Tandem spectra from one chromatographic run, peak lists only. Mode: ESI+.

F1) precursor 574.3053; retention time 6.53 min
[98.984] 101,
[104.110] 31,
[124.999] 50,
[155.009] 184,
[173.023] 52,
[184.073] 999,
[185.075] 132,
[239.237] 37,
[257.244] 33,
[261.038] 64,
[313.273] 758,
[314.275] 198,
[387.287] 44

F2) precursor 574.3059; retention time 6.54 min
[98.983] 100,
[124.999] 30,
[127.036] 46,
[133.099] 60,
[155.010] 208,
[173.021] 43,
[184.070] 286,
[185.074] 76,
[239.235] 34,
[245.190] 31,
[261.036] 56,
[313.272] 999,
[314.275] 218,
[335.070] 33,
[387.289] 59

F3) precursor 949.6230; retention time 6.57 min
[184.072] 801,
[185.076] 53,
[496.338] 999,
[497.341] 260,
[498.343] 48

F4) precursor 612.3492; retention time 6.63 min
[98.063] 61,
[104.107] 124,
[109.098] 53,
[122.055] 122,
[127.113] 61,
[140.068] 252,
[141.032] 74,
[142.053] 55,
[145.065] 60,
[147.052] 63,
[153.131] 67,
[158.080] 221,
[176.090] 312,
[216.067] 60,
[220.038] 125,
[250.042] 72,
[294.056] 54,
[313.263] 60,
[325.192] 55,
[334.998] 61,
[339.242] 99,
[339.286] 999,
[340.293] 98,
[359.202] 52,
[371.104] 53,
[420.346] 55,
[437.197] 67,
[502.344] 73,
[528.197] 53,
[558.317] 84,
[559.316] 78

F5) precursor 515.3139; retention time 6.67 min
[86.096] 33,
[104.107] 999,
[105.110] 53,
[146.981] 73,
[184.073] 40,
[240.096] 35,
[313.273] 143,
[314.274] 35,
[449.200] 38,
[459.247] 899,
[460.252] 72,
[478.257] 46,
[478.328] 124,
[479.328] 45

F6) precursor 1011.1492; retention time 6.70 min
[104.108] 240,
[159.111] 54,
[184.071] 121,
[242.153] 39,
[428.987] 39,
[478.334] 52,
[480.299] 72,
[496.337] 999,
[497.344] 252,
[498.349] 85,
[510.357] 49,
[518.261] 54,
[518.322] 989,
[519.320] 199,
[520.326] 111,
[522.369] 39,
[771.375] 45

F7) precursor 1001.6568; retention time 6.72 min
[184.073] 753,
[185.077] 63,
[496.341] 46,
[518.322] 43,
[520.341] 30,
[522.355] 999,
[523.357] 289,
[524.360] 50

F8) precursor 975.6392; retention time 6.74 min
[104.107] 208,
[184.072] 139,
[496.264] 44,
[496.340] 999,
[497.343] 241,
[498.356] 43

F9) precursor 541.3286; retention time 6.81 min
[104.107] 999,
[105.111] 57,
[184.070] 313,
[240.096] 49,
[339.287] 123,
[475.220] 37,
[485.262] 844,
[486.265] 75,
[502.224] 35,
[504.278] 49,
[504.337] 123

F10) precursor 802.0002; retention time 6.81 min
[104.069] 44,
[104.107] 999,
[105.112] 100,
[184.024] 43,
[184.072] 184,
[260.146] 34,
[283.175] 34,
[522.219] 43,
[522.357] 141,
[523.354] 95,
[544.332] 288,
[545.355] 86,
[617.572] 59,
[637.286] 37,
[680.336] 34

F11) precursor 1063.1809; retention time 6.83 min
[104.106] 225,
[105.111] 67,
[152.019] 32,
[184.074] 37,
[448.243] 31,
[485.264] 34,
[522.356] 407,
[523.359] 162,
[524.308] 39,
[524.363] 38,
[536.362] 50,
[544.335] 999,
[544.440] 33,
[545.337] 195,
[546.359] 62

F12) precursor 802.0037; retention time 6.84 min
[104.106] 999,
[105.112] 72,
[111.075] 66,
[184.072] 268,
[485.267] 129,
[522.349] 193,
[544.337] 548,
[545.340] 187

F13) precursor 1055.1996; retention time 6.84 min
[104.051] 41,
[104.107] 156,
[168.064] 44,
[184.076] 62,
[522.249] 70,
[522.295] 62,
[522.356] 999,
[523.354] 249,
[524.359] 88,
[544.334] 469,
[545.341] 43,
[1043.619] 54,
[1043.707] 433,
[1044.551] 41,
[1044.590] 43,
[1044.718] 248,
[1045.725] 94

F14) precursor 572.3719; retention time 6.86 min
[98.982] 47,
[104.110] 324,
[112.979] 41,
[117.072] 89,
[119.065] 38,
[133.104] 43,
[173.031] 48,
[184.073] 999,
[185.076] 168,
[186.124] 39,
[189.162] 36,
[271.995] 39,
[369.782] 43,
[389.307] 152,
[476.887] 41,
[485.290] 40,
[514.795] 41

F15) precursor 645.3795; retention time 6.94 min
[106.064] 33,
[122.059] 116,
[134.059] 56,
[140.071] 105,
[152.070] 214,
[170.080] 66,
[188.091] 480,
[189.095] 40,
[206.102] 123,
[220.037] 81,
[276.063] 36,
[294.071] 83,
[341.305] 999,
[342.307] 215,
[343.311] 40,
[542.321] 83,
[560.336] 173,
[561.335] 56,
[608.355] 35

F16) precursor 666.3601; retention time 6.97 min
[122.046] 65,
[184.076] 65,
[185.039] 51,
[206.023] 49,
[215.131] 45,
[228.090] 133,
[229.060] 57,
[229.084] 47,
[236.910] 44,
[244.032] 48,
[285.007] 50,
[309.052] 62,
[326.048] 54,
[386.228] 44,
[416.973] 47,
[461.257] 275,
[462.265] 69,
[540.016] 44,
[546.315] 49,
[562.268] 49,
[621.929] 83,
[622.026] 999,
[623.037] 132

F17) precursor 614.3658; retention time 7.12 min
[86.058] 45,
[98.982] 52,
[113.027] 45,
[122.062] 71,
[137.056] 89,
[140.062] 57,
[151.151] 53,
[155.017] 69,
[158.079] 210,
[176.094] 185,
[177.098] 60,
[188.094] 45,
[195.099] 52,
[220.037] 89,
[233.063] 53,
[267.264] 68,
[276.056] 89,
[335.078] 57,
[341.305] 999,
[342.309] 178,
[463.278] 45

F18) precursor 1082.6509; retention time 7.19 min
[216.062] 52,
[341.302] 317,
[342.308] 112,
[464.309] 186,
[465.319] 55,
[482.322] 999,
[483.328] 346,
[484.344] 48,
[504.305] 34

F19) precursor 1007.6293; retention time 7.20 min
[184.074] 73,
[217.128] 44,
[341.301] 295,
[342.318] 43,
[421.274] 71,
[464.315] 174,
[465.317] 100,
[482.262] 42,
[482.327] 999,
[483.322] 370,
[484.328] 93,
[504.297] 55,
[520.278] 48,
[522.349] 100,
[526.294] 225,
[527.303] 67,
[528.293] 80,
[548.296] 52

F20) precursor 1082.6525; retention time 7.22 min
[184.073] 44,
[341.303] 204,
[342.307] 51,
[464.316] 160,
[482.255] 35,
[482.322] 999,
[483.327] 246,
[484.330] 72,
[524.364] 65

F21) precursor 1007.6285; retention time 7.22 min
[184.047] 65,
[184.073] 999,
[185.079] 62,
[186.079] 58,
[229.124] 32,
[233.088] 34,
[246.124] 32,
[341.305] 250,
[342.304] 65,
[464.313] 54,
[482.322] 259,
[483.323] 93,
[524.370] 857,
[525.325] 78,
[525.370] 256,
[526.313] 35,
[526.381] 87,
[546.348] 32

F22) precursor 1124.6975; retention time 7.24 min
[184.073] 500,
[185.074] 51,
[341.302] 55,
[524.367] 999,
[525.375] 197,
[526.315] 126,
[526.367] 74,
[546.350] 43

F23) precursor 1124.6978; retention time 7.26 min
[106.054] 38,
[155.012] 39,
[184.074] 470,
[260.056] 60,
[341.295] 144,
[421.263] 78,
[508.303] 76,
[522.357] 86,
[523.361] 40,
[524.372] 999,
[525.379] 291,
[526.313] 368,
[526.376] 80,
[527.322] 97,
[546.351] 87,
[623.323] 65

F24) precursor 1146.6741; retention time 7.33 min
[101.073] 45,
[104.107] 146,
[227.020] 43,
[307.040] 49,
[524.375] 217,
[525.376] 74,
[542.321] 37,
[546.352] 999,
[547.355] 339,
[548.320] 101,
[549.295] 57,
[623.328] 64,
[685.373] 41,
[951.023] 43

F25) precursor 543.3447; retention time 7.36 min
[104.107] 999,
[146.981] 64,
[184.072] 86,
[240.100] 52,
[341.302] 99,
[477.223] 39,
[487.277] 982,
[488.287] 90,
[506.355] 81,
[507.365] 35,
[543.344] 36

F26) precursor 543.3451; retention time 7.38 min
[86.096] 44,
[104.106] 999,
[105.111] 38,
[146.984] 53,
[184.071] 118,
[198.969] 38,
[240.097] 49,
[341.300] 130,
[487.216] 75,
[487.277] 978,
[488.281] 71,
[506.361] 94,
[507.353] 36

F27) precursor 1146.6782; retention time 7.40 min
[104.108] 164,
[341.300] 37,
[345.092] 45,
[487.285] 43,
[524.369] 404,
[525.383] 110,
[525.595] 33,
[526.387] 52,
[546.267] 68,
[546.353] 999,
[547.301] 40,
[547.358] 387,
[548.297] 57,
[548.360] 36,
[769.461] 36

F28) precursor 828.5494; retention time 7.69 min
[86.086] 78,
[146.982] 131,
[184.074] 509,
[186.074] 41,
[401.009] 43,
[425.211] 103,
[425.263] 999,
[426.267] 251,
[427.257] 73,
[645.481] 56,
[769.472] 126

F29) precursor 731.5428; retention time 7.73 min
[184.074] 425,
[185.078] 62,
[198.113] 31,
[354.364] 32,
[363.172] 30,
[377.200] 55,
[377.265] 999,
[378.270] 186,
[379.268] 63

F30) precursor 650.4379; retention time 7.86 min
[124.989] 33,
[184.044] 115,
[184.071] 999,
[185.076] 117,
[279.188] 34,
[347.168] 39,
[465.187] 40

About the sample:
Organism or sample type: Mus musculus
Instrument: maXis
This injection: material: liver; treatment: antibiotics and bile acid gavage
Dataset: Antibiotic Mice Liver data
